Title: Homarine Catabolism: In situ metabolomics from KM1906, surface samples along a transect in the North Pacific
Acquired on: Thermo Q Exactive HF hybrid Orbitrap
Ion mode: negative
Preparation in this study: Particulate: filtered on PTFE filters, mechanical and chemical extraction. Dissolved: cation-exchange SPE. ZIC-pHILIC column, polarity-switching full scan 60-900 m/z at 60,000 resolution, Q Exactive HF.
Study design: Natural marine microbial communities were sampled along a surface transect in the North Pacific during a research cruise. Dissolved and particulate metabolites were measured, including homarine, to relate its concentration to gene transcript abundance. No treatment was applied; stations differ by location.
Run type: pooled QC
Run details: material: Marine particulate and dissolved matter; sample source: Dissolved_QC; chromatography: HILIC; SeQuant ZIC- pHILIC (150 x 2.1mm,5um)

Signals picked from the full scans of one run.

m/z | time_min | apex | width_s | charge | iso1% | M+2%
61.996 | 1.66 | 1.2e6 | 51 | - | - | -
211.280 | 1.66 | 6.0e5 | 8 | - | - | -
212.874 | 1.66 | 5.9e5 | 9 | - | - | -
106.040 | 1.67 | 1.5e6 | 8 | - | - | -
171.139 | 1.69 | 3.6e6 | 7 | 1 | 12 | -
165.040 | 1.69 | 1.5e6 | 7 | - | - | -
211.912 | 1.72 | 9.9e5 | 9 | - | - | -
61.018 | 1.72 | 3.5e5 | 7 | - | - | -
212.241 | 1.72 | 3.5e5 | 10 | - | - | -
228.070 | 1.73 | 2.9e6 | 9 | 1 | 13 | 5
227.038 | 1.73 | 2.2e6 | 6 | - | - | -
157.123 | 1.75 | 9.3e6 | 7 | 1 | 9 | -
61.017 | 1.80 | 6.5e5 | 5 | - | - | -
154.947 | 1.80 | 5.7e5 | 100 | - | - | -
213.023 | 1.81 | 5.5e5 | 5 | - | - | -
182.155 | 1.83 | 1.1e6 | 11 | 1 | 15 | -
143.107 | 1.84 | 6.4e6 | 6 | 1 | 8 | -
210.041 | 1.84 | 1.4e6 | 6 | 1 | 12 | -
61.987 | 1.87 | 2.4e6 | 8 | - | - | -
241.018 | 1.87 | 6.9e5 | 6 | 1 | 13 | -
215.002 | 1.89 | 3.8e5 | 6 | - | - | -
61.017 | 1.90 | 3.8e5 | 6 | - | - | -
117.091 | 1.93 | 4.7e5 | 7 | - | - | -
181.991 | 1.96 | 2.0e6 | 6 | 1 | 9 | 5
149.076 | 2.00 | 6.5e5 | 6 | 1 | 10 | -
232.968 | 2.00 | 5.9e5 | 6 | - | - | -
129.091 | 2.01 | 3.0e6 | 6 | 1 | 7 | -
61.987 | 2.01 | 2.4e6 | 8 | - | - | -
188.035 | 2.06 | 1.2e6 | 6 | 1 | 9 | -
184.007 | 2.09 | 4.7e5 | 9 | - | - | -
243.034 | 2.09 | 3.8e5 | 6 | - | - | -
215.002 | 2.12 | 5.0e5 | 6 | - | - | -
106.040 | 2.13 | 1.6e6 | 5 | - | - | -
171.102 | 2.13 | 5.3e5 | 14 | - | - | -
421.004 | 2.13 | 4.2e5 | 6 | 1 | 21 | -
199.007 | 2.15 | 6.4e7 | 6 | 1 | 9 | 4
399.022 | 2.15 | 4.4e5 | 4 | - | - | -
138.019 | 2.16 | 9.7e5 | 9 | - | - | -
372.973 | 2.16 | 6.4e5 | 8 | - | - | -
137.024 | 2.16 | 5.2e5 | 5 | - | - | -
151.092 | 2.16 | 5.1e5 | 7 | - | - | -
165.055 | 2.18 | 4.9e6 | 5 | 1 | 9 | -
183.102 | 2.19 | 1.8e6 | 5 | 1 | 12 | -
61.017 | 2.19 | 6.3e5 | 7 | 1 | 10 | -
115.076 | 2.21 | 1.2e7 | 5 | 1 | 7 | -
91.021 | 2.21 | 7.4e6 | 5 | 1 | 3 | 2
61.987 | 2.21 | 2.1e6 | 7 | - | - | -
171.012 | 2.21 | 5.6e5 | 4 | - | - | -
74.990 | 2.21 | 4.9e5 | 5 | - | - | -
92.021 | 2.21 | 3.6e5 | 4 | - | - | -
184.991 | 2.23 | 1.7e7 | 5 | 1 | 7 | 4
137.076 | 2.23 | 1.9e6 | 4 | 1 | 8 | 5
136.070 | 2.23 | 7.4e5 | 4 | - | - | -
121.029 | 2.23 | 5.9e5 | 9 | 1 | 8 | -
226.011 | 2.23 | 4.8e5 | 4 | - | - | -
221.956 | 2.23 | 3.4e5 | 6 | - | - | -
135.044 | 2.24 | 6.7e6 | 4 | 1 | 7 | -
172.040 | 2.24 | 1.7e6 | 5 | - | - | -
237.125 | 2.24 | 9.5e5 | 5 | 1 | 13 | -
169.087 | 2.24 | 8.9e5 | 4 | - | - | -
157.086 | 2.24 | 8.7e5 | 5 | - | - | -
167.087 | 2.24 | 6.6e5 | 6 | - | - | -
143.071 | 2.24 | 6.4e5 | 5 | - | - | -
173.118 | 2.24 | 6.1e5 | 5 | - | - | -
173.082 | 2.24 | 3.7e5 | 5 | - | - | -
101.060 | 2.29 | 7.4e5 | 12 | 1 | 7 | -
61.987 | 2.32 | 2.3e6 | 6 | - | - | -
166.054 | 2.32 | 1.2e6 | 198 | 1 | 8 | -
106.040 | 2.44 | 3.9e6 | 4 | - | - | -
138.019 | 2.44 | 1.2e6 | 7 | - | - | -
107.035 | 2.44 | 1.1e6 | 4 | - | - | -
132.056 | 2.44 | 8.8e5 | 4 | - | - | -
83.024 | 2.44 | 7.1e5 | 5 | - | - | -
109.040 | 2.44 | 6.0e5 | 6 | - | - | -
91.029 | 2.44 | 5.3e5 | 4 | - | - | -
94.029 | 2.44 | 4.3e5 | 32 | - | - | -
172.957 | 2.46 | 2.2e6 | 163 | - | - | -
214.081 | 2.46 | 4.2e5 | 32 | - | - | -
154.947 | 2.47 | 7.6e5 | 164 | - | - | -
61.017 | 2.50 | 5.8e5 | 10 | - | - | -
114.935 | 2.50 | 5.2e5 | 4 | - | - | -
61.996 | 2.54 | 7.7e5 | 23 | - | - | -
337.907 | 2.54 | 4.9e5 | 13 | - | - | -
144.045 | 2.55 | 7.7e5 | 20 | 1 | 12 | -
95.979 | 2.57 | 6.0e5 | 81 | - | - | -
61.987 | 2.61 | 2.4e6 | 25 | - | - | -
156.996 | 2.66 | 1.6e6 | 19 | 1 | 6 | 6
232.925 | 2.66 | 3.5e5 | 162 | - | - | -
121.029 | 2.71 | 1.3e6 | 32 | - | - | -
107.035 | 2.76 | 4.5e5 | 9 | - | - | -
61.017 | 2.77 | 5.0e5 | 10 | - | - | -
194.940 | 2.80 | 3.7e5 | 164 | - | - | -
61.987 | 2.82 | 2.6e6 | 6 | - | - | -
61.996 | 2.93 | 7.4e5 | 32 | - | - | -
129.060 | 2.97 | 4.9e6 | 23 | - | - | -
95.979 | 2.97 | 5.8e5 | 7 | - | - | -
139.965 | 2.99 | 1.0e6 | 9 | - | - | -
61.987 | 3.02 | 2.3e6 | 13 | - | - | -
106.040 | 3.08 | 2.4e6 | 5 | - | - | -
83.024 | 3.08 | 5.5e5 | 12 | - | - | -
132.056 | 3.08 | 4.5e5 | 4 | - | - | -
107.035 | 3.08 | 3.9e5 | 7 | - | - | -
214.081 | 3.15 | 3.7e5 | 13 | - | - | -
61.017 | 3.16 | 6.7e5 | 4 | - | - | -
106.040 | 3.19 | 2.1e6 | 5 | 1 | 6 | -
61.987 | 3.21 | 2.1e6 | 5 | - | - | -
61.017 | 3.22 | 4.6e5 | 6 | - | - | -
61.987 | 3.27 | 2.2e6 | 4 | - | - | -
109.040 | 3.29 | 4.2e5 | 21 | - | - | -
214.081 | 3.35 | 3.8e5 | 11 | - | - | -
95.979 | 3.37 | 5.7e5 | 33 | - | - | -
61.987 | 3.43 | 2.2e6 | 10 | - | - | -
61.017 | 3.46 | 4.6e5 | 12 | - | - | -
107.035 | 3.49 | 3.5e5 | 8 | - | - | -
61.017 | 3.52 | 6.5e5 | 7 | 1 | 9 | -
168.999 | 3.59 | 3.5e5 | 26 | - | - | -
61.987 | 3.60 | 2.3e6 | 14 | - | - | -
61.001 | 3.60 | 3.4e5 | 5 | - | - | -
106.040 | 3.62 | 2.0e6 | 5 | - | - | -
107.035 | 3.62 | 4.0e5 | 6 | - | - | -
214.081 | 3.62 | 3.9e5 | 8 | - | - | -
115.026 | 3.63 | 5.4e5 | 4 | - | - | -
138.019 | 3.65 | 6.8e5 | 22 | - | - | -
227.997 | 3.71 | 1.0e6 | 12 | 1 | 9 | -
61.996 | 3.73 | 8.0e5 | 32 | - | - | -
96.976 | 3.73 | 4.3e5 | 189 | - | - | -
87.044 | 3.76 | 5.4e5 | 32 | - | - | -
106.040 | 3.77 | 3.3e6 | 6 | 1 | 5 | -
83.024 | 3.77 | 7.4e5 | 6 | - | - | -
107.035 | 3.77 | 6.6e5 | 7 | - | - | -
109.040 | 3.77 | 6.2e5 | 6 | - | - | -
91.029 | 3.77 | 4.7e5 | 4 | - | - | -
132.056 | 3.77 | 4.1e5 | 7 | - | - | -
145.051 | 3.77 | 3.8e5 | 4 | - | - | -
214.080 | 3.79 | 4.3e5 | 64 | 1 | 14 | -
248.974 | 3.84 | 7.8e6 | 961 | - | - | -
115.026 | 3.84 | 3.8e6 | 20 | 1 | 4 | -
61.987 | 3.84 | 2.6e6 | 11 | - | - | -
114.019 | 3.84 | 2.2e6 | 20 | - | - | -
61.017 | 3.87 | 6.4e5 | 7 | - | - | -
215.002 | 3.88 | 3.6e5 | 21 | - | - | -
122.024 | 4.02 | 4.2e5 | 34 | - | - | -
61.987 | 4.04 | 2.4e6 | 14 | - | - | -
96.976 | 4.10 | 4.9e5 | 141 | - | - | -
61.018 | 4.13 | 3.7e5 | 4 | - | - | -
106.040 | 4.15 | 1.5e6 | 7 | - | - | -
83.024 | 4.15 | 5.0e5 | 7 | - | - | -
61.017 | 4.22 | 5.6e5 | 13 | - | - | -
211.913 | 4.22 | 3.4e5 | 7 | - | - | -
107.035 | 4.25 | 3.9e5 | 4 | - | - | -
61.987 | 4.27 | 2.5e6 | 5 | - | - | -
61.018 | 4.27 | 4.2e5 | 9 | - | - | -
91.021 | 4.30 | 3.4e5 | 117 | - | - | -
61.987 | 4.35 | 2.4e6 | 6 | - | - | -
61.996 | 4.36 | 7.7e5 | 18 | - | - | -
94.029 | 4.44 | 4.7e5 | 14 | - | - | -
106.040 | 4.49 | 1.4e6 | 6 | - | - | -
115.039 | 4.49 | 4.2e5 | 45 | - | - | -
107.035 | 4.49 | 3.7e5 | 4 | - | - | -
138.019 | 4.52 | 3.4e5 | 44 | - | - | -
61.987 | 4.58 | 2.5e6 | 11 | - | - | -
83.035 | 4.58 | 3.8e5 | 20 | - | - | -
94.029 | 4.60 | 1.4e6 | 8 | - | - | -
61.996 | 4.61 | 7.1e5 | 11 | - | - | -
61.987 | 4.63 | 2.3e6 | 9 | - | - | -
106.040 | 4.72 | 3.7e6 | 4 | - | - | -
83.024 | 4.72 | 1.1e6 | 4 | - | - | -
109.040 | 4.72 | 6.2e5 | 4 | - | - | -
107.035 | 4.72 | 6.0e5 | 5 | - | - | -
82.040 | 4.72 | 5.9e5 | 5 | - | - | -
91.029 | 4.72 | 3.9e5 | 7 | - | - | -
132.056 | 4.72 | 3.9e5 | 9 | - | - | -
61.017 | 4.75 | 7.0e5 | 8 | - | - | -
95.979 | 4.75 | 5.9e5 | 37 | - | - | -
61.018 | 4.77 | 5.0e5 | 9 | - | - | -
94.029 | 4.81 | 2.0e6 | 15 | 1 | 7 | -
87.044 | 4.81 | 3.6e5 | 66 | - | - | -
61.996 | 4.86 | 7.3e5 | 6 | - | - | -
227.997 | 4.86 | 6.7e5 | 22 | 1 | 13 | -
106.040 | 4.97 | 1.7e6 | 7 | - | - | -
107.035 | 4.97 | 3.7e5 | 5 | - | - | -
109.040 | 4.97 | 3.6e5 | 7 | - | - | -
126.904 | 5.02 | 4.3e5 | 13 | - | - | -
235.954 | 5.03 | 6.1e5 | 15 | - | - | -
61.961 | 5.14 | 6.4e5 | 4 | - | - | -
83.024 | 5.16 | 6.6e5 | 8 | - | - | -
146.965 | 5.22 | 2.8e6 | 35 | - | - | -
61.978 | 5.22 | 6.2e5 | 11 | - | - | -
62.013 | 5.23 | 7.8e5 | 6 | - | - | -
61.962 | 5.23 | 5.9e5 | 5 | - | - | -
61.017 | 5.23 | 5.6e5 | 6 | - | - | -
214.081 | 5.23 | 4.4e5 | 29 | - | - | -
61.017 | 5.25 | 7.3e5 | 6 | - | - | -
61.987 | 5.26 | 2.7e8 | 17 | 1 | 0 | 1
62.984 | 5.26 | 1.2e6 | 17 | - | - | -
61.978 | 5.31 | 5.9e5 | 7 | - | - | -
83.024 | 5.35 | 6.4e5 | 7 | - | - | -
61.018 | 5.40 | 4.8e5 | 5 | - | - | -
62.013 | 5.40 | 4.7e5 | 4 | - | - | -
61.017 | 5.44 | 7.4e5 | 5 | - | - | -
61.961 | 5.44 | 7.4e5 | 8 | - | - | -
106.040 | 5.48 | 2.5e6 | 4 | 1 | 6 | -
107.035 | 5.48 | 5.0e5 | 5 | - | - | -
132.056 | 5.48 | 3.7e5 | 5 | - | - | -
179.087 | 5.61 | 1.5e6 | 32 | - | - | -
235.954 | 5.66 | 6.4e5 | 22 | - | - | -
83.024 | 5.70 | 5.3e5 | 10 | - | - | -
61.017 | 5.78 | 8.0e5 | 7 | 1 | 7 | 6
214.082 | 5.79 | 4.1e5 | 17 | - | - | -
106.040 | 5.90 | 2.0e6 | 8 | - | - | -
107.035 | 5.98 | 3.8e5 | 5 | - | - | -
61.018 | 6.01 | 3.9e5 | 6 | - | - | -
135.944 | 6.01 | 3.4e5 | 50 | - | - | -
95.979 | 6.04 | 6.6e5 | 66 | - | - | -
61.996 | 6.18 | 6.0e5 | 3 | - | - | -
96.976 | 6.29 | 4.6e5 | 20 | - | - | -
106.040 | 6.32 | 2.2e6 | 4 | - | - | -
83.024 | 6.32 | 8.6e5 | 4 | - | - | -
107.035 | 6.32 | 4.3e5 | 4 | - | - | -
95.979 | 6.34 | 6.8e5 | 15 | - | - | -
61.987 | 6.48 | 3.5e6 | 25 | - | - | -
89.023 | 6.48 | 4.5e5 | 33 | - | - | -
214.082 | 6.48 | 3.5e5 | 9 | - | - | -
95.979 | 6.51 | 6.7e5 | 11 | - | - | -
83.024 | 6.56 | 7.4e5 | 8 | - | - | -
106.040 | 6.60 | 2.1e6 | 8 | - | - | -
107.035 | 6.60 | 6.5e5 | 6 | - | - | -
109.040 | 6.60 | 4.0e5 | 12 | - | - | -
132.056 | 6.60 | 3.4e5 | 4 | - | - | -
61.018 | 6.62 | 5.5e5 | 9 | - | - | -
96.976 | 6.62 | 4.5e5 | 14 | - | - | -
95.979 | 6.67 | 7.2e5 | 16 | - | - | -
61.987 | 6.70 | 3.5e6 | 12 | - | - | -
83.024 | 6.70 | 5.9e5 | 8 | - | - | -
145.051 | 6.76 | 3.7e5 | 8 | - | - | -
61.017 | 6.82 | 6.4e5 | 9 | 1 | 8 | -
106.040 | 6.84 | 2.8e6 | 8 | 1 | 6 | -
83.024 | 6.84 | 1.1e6 | 4 | - | - | -
107.035 | 6.84 | 6.7e5 | 8 | - | - | -
109.040 | 6.84 | 6.3e5 | 6 | - | - | -
132.056 | 6.84 | 4.6e5 | 8 | - | - | -
91.029 | 6.84 | 4.2e5 | 8 | - | - | -
61.987 | 6.92 | 3.3e6 | 7 | - | - | -
61.001 | 6.98 | 3.5e5 | 5 | - | - | -
200.002 | 6.99 | 7.7e6 | 24 | 1 | 7 | 5
95.979 | 6.99 | 6.6e5 | 10 | - | - | -
373.968 | 6.99 | 3.6e5 | 25 | 1 | 14 | -
214.081 | 7.02 | 3.7e5 | 78 | - | - | -
61.996 | 7.09 | 7.4e5 | 14 | - | - | -
96.976 | 7.09 | 4.8e5 | 25 | - | - | -
95.979 | 7.10 | 6.8e5 | 6 | - | - | -
106.040 | 7.13 | 2.2e6 | 6 | - | - | -
109.040 | 7.13 | 4.0e5 | 6 | - | - | -
107.035 | 7.15 | 5.6e5 | 6 | - | - | -
132.056 | 7.15 | 3.8e5 | 6 | - | - | -
116.928 | 7.16 | 4.4e5 | 89 | - | - | -
61.001 | 7.16 | 3.9e5 | 35 | - | - | -
61.017 | 7.21 | 6.5e5 | 6 | - | - | -
61.018 | 7.21 | 4.8e5 | 7 | - | - | -
211.912 | 7.21 | 3.4e5 | 6 | - | - | -
61.996 | 7.24 | 6.4e5 | 5 | - | - | -
61.987 | 7.28 | 4.8e6 | 26 | - | - | -
61.001 | 7.33 | 3.3e5 | 9 | - | - | -
61.996 | 7.34 | 6.6e5 | 4 | - | - | -
107.035 | 7.37 | 7.1e5 | 4 | - | - | -
96.976 | 7.37 | 5.1e5 | 23 | - | - | -
61.017 | 7.42 | 8.4e5 | 5 | - | - | -
83.024 | 7.50 | 8.3e5 | 7 | - | - | -
65.013 | 7.50 | 3.4e5 | 5 | - | - | -
95.979 | 7.51 | 8.6e5 | 38 | - | - | -
106.040 | 7.53 | 2.5e6 | 12 | 1 | 6 | -
107.035 | 7.53 | 7.3e5 | 10 | - | - | -
132.056 | 7.53 | 4.7e5 | 12 | - | - | -
91.029 | 7.53 | 3.6e5 | 10 | - | - | -
214.082 | 7.54 | 4.4e5 | 9 | 1 | 14 | -
80.964 | 7.56 | 7.9e5 | 44 | - | - | -
61.987 | 7.59 | 3.1e6 | 5 | - | - | -
214.080 | 7.60 | 4.5e5 | 36 | - | - | -
61.987 | 7.68 | 3.0e6 | 20 | - | - | -
172.991 | 7.71 | 2.1e6 | 21 | 1 | 7 | 5
106.040 | 7.73 | 3.2e6 | 3 | 1 | 4 | -
107.035 | 7.73 | 7.4e5 | 4 | - | - | -
83.024 | 7.73 | 6.5e5 | 5 | - | - | -
109.040 | 7.73 | 5.4e5 | 6 | - | - | -
145.051 | 7.73 | 5.0e5 | 4 | - | - | -
132.056 | 7.73 | 4.6e5 | 5 | - | - | -
91.021 | 7.74 | 3.4e5 | 76 | - | - | -
96.976 | 7.86 | 6.1e5 | 23 | - | - | -
61.996 | 7.87 | 7.6e5 | 68 | - | - | -
214.081 | 7.87 | 3.8e5 | 15 | - | - | -
106.040 | 7.90 | 1.7e6 | 6 | - | - | -
107.035 | 7.90 | 4.4e5 | 6 | - | - | -
132.056 | 7.90 | 3.6e5 | 4 | - | - | -
61.001 | 7.92 | 3.9e5 | 27 | - | - | -
96.976 | 7.97 | 5.8e5 | 24 | - | - | -
106.040 | 8.13 | 2.9e6 | 9 | 1 | 5 | -
109.040 | 8.13 | 6.3e5 | 9 | - | - | -
107.035 | 8.13 | 6.0e5 | 11 | - | - | -
132.056 | 8.13 | 4.5e5 | 7 | - | - | -
91.029 | 8.13 | 4.0e5 | 9 | - | - | -
145.051 | 8.13 | 4.0e5 | 5 | - | - | -
65.013 | 8.13 | 3.7e5 | 8 | - | - | -
166.054 | 8.16 | 1.2e6 | 178 | - | - | -
232.925 | 8.16 | 9.6e5 | 67 | - | - | -
61.987 | 8.22 | 2.9e6 | 5 | - | - | -
95.979 | 8.23 | 8.2e5 | 43 | - | - | -
116.928 | 8.23 | 5.9e5 | 133 | - | - | -
107.035 | 8.28 | 5.0e5 | 4 | - | - | -
61.987 | 8.30 | 3.0e6 | 8 | - | - | -
106.040 | 8.37 | 2.1e6 | 6 | - | - | -
107.035 | 8.37 | 5.0e5 | 5 | - | - | -
132.056 | 8.37 | 4.4e5 | 5 | - | - | -
61.987 | 8.42 | 2.5e6 | 20 | - | - | -
61.017 | 8.42 | 6.2e5 | 5 | - | - | -
61.017 | 8.44 | 4.2e5 | 8 | - | - | -
214.081 | 8.44 | 3.4e5 | 33 | - | - | -
142.917 | 8.47 | 6.1e5 | 19 | - | - | -
78.918 | 8.48 | 3.7e6 | 21 | - | - | -
252.885 | 8.48 | 1.1e6 | 22 | - | - | -
80.916 | 8.50 | 4.4e6 | 21 | - | - | -
254.882 | 8.50 | 1.2e6 | 22 | - | - | -
140.919 | 8.50 | 6.1e5 | 21 | - | - | -
332.860 | 8.58 | 4.6e5 | 22 | - | - | -
330.862 | 8.58 | 3.9e5 | 24 | 1 | 16 | -
106.040 | 8.62 | 2.0e6 | 4 | 1 | 7 | -
107.035 | 8.62 | 5.3e5 | 4 | - | - | -
109.040 | 8.62 | 4.5e5 | 5 | - | - | -
83.024 | 8.62 | 4.3e5 | 4 | - | - | -
132.056 | 8.62 | 3.8e5 | 5 | - | - | -
91.029 | 8.62 | 3.3e5 | 4 | - | - | -
61.996 | 8.65 | 7.3e5 | 16 | - | - | -
138.019 | 8.72 | 4.0e5 | 25 | - | - | -
61.987 | 8.77 | 2.5e6 | 10 | - | - | -
96.976 | 8.82 | 6.0e5 | 34 | - | - | -
61.017 | 8.82 | 5.0e5 | 6 | - | - | -
106.040 | 8.88 | 9.7e5 | 14 | - | - | -
96.976 | 8.94 | 5.7e5 | 9 | - | - | -
61.996 | 8.97 | 7.9e5 | 6 | - | - | -
228.034 | 8.99 | 3.5e5 | 17 | - | - | -
214.080 | 8.99 | 3.5e5 | 74 | - | - | -
172.957 | 9.01 | 7.4e6 | 43 | - | - | -
61.987 | 9.01 | 2.8e6 | 15 | - | - | -
100.985 | 9.01 | 3.5e5 | 39 | - | - | -
107.035 | 9.08 | 5.5e5 | 7 | - | - | -
109.040 | 9.08 | 5.4e5 | 12 | - | - | -
154.947 | 9.10 | 2.3e6 | 42 | - | - | -
137.986 | 9.10 | 1.8e6 | 17 | - | - | -
95.979 | 9.11 | 9.2e5 | 65 | - | - | -
96.976 | 9.11 | 6.1e5 | 7 | - | - | -
310.903 | 9.11 | 5.3e5 | 37 | - | - | -
162.960 | 9.11 | 3.8e5 | 47 | - | - | -
106.040 | 9.13 | 2.6e6 | 7 | - | - | -
91.029 | 9.13 | 4.1e5 | 7 | - | - | -
194.940 | 9.15 | 8.5e5 | 112 | - | - | -
174.954 | 9.15 | 5.1e5 | 42 | - | - | -
234.933 | 9.15 | 3.5e5 | 50 | - | - | -
173.957 | 9.16 | 7.9e5 | 44 | 1 | 15 | -
214.082 | 9.21 | 3.6e5 | 8 | - | - | -
61.001 | 9.24 | 3.6e5 | 49 | - | - | -
96.969 | 9.29 | 5.8e5 | 5 | - | - | -
92.927 | 9.33 | 5.6e5 | 5 | - | - | -
106.040 | 9.35 | 2.0e6 | 7 | - | - | -
107.035 | 9.35 | 6.1e5 | 6 | - | - | -
132.056 | 9.35 | 3.9e5 | 7 | - | - | -
170.833 | 9.38 | 5.1e5 | 25 | - | - | -
288.910 | 9.38 | 5.0e5 | 25 | - | - | -
98.966 | 9.39 | 6.0e5 | 17 | - | - | -
208.935 | 9.43 | 4.5e6 | 22 | - | - | -
210.932 | 9.43 | 1.8e6 | 22 | - | - | -
96.969 | 9.43 | 1.5e6 | 16 | - | - | -
209.934 | 9.43 | 5.2e5 | 21 | - | - | -
61.017 | 9.43 | 4.0e5 | 11 | - | - | -
168.836 | 9.43 | 3.5e5 | 24 | - | - | -
286.913 | 9.44 | 1.1e6 | 24 | - | - | -
92.927 | 9.44 | 8.7e5 | 14 | - | - | -
61.018 | 9.44 | 3.7e5 | 14 | - | - | -
83.024 | 9.44 | 3.6e5 | 9 | - | - | -
94.924 | 9.46 | 6.2e5 | 17 | - | - | -
172.830 | 9.46 | 3.4e5 | 22 | - | - | -
134.894 | 9.47 | 4.4e5 | 17 | - | - | -
83.024 | 9.65 | 4.6e5 | 11 | - | - | -
61.987 | 9.67 | 2.2e6 | 14 | - | - | -
61.987 | 9.78 | 2.7e6 | 6 | - | - | -
61.996 | 9.82 | 8.2e5 | 172 | - | - | -
96.976 | 9.84 | 5.9e5 | 42 | - | - | -
106.040 | 9.87 | 2.4e6 | 4 | - | - | -
107.035 | 9.87 | 8.1e5 | 7 | - | - | -
109.040 | 9.87 | 6.2e5 | 4 | - | - | -
83.024 | 9.87 | 4.7e5 | 16 | - | - | -
96.976 | 9.93 | 5.7e5 | 4 | - | - | -
214.081 | 9.93 | 3.7e5 | 45 | - | - | -
95.979 | 10.03 | 9.4e5 | 35 | - | - | -
61.017 | 10.06 | 4.6e5 | 11 | - | - | -
107.035 | 10.07 | 8.8e5 | 4 | - | - | -
132.056 | 10.07 | 6.0e5 | 4 | - | - | -
176.994 | 10.07 | 4.7e5 | 19 | - | - | -
145.051 | 10.07 | 3.7e5 | 4 | - | - | -
115.003 | 10.09 | 6.1e5 | 6 | - | - | -
129.019 | 10.14 | 7.2e5 | 21 | - | - | -
61.987 | 10.15 | 2.6e6 | 26 | - | - | -
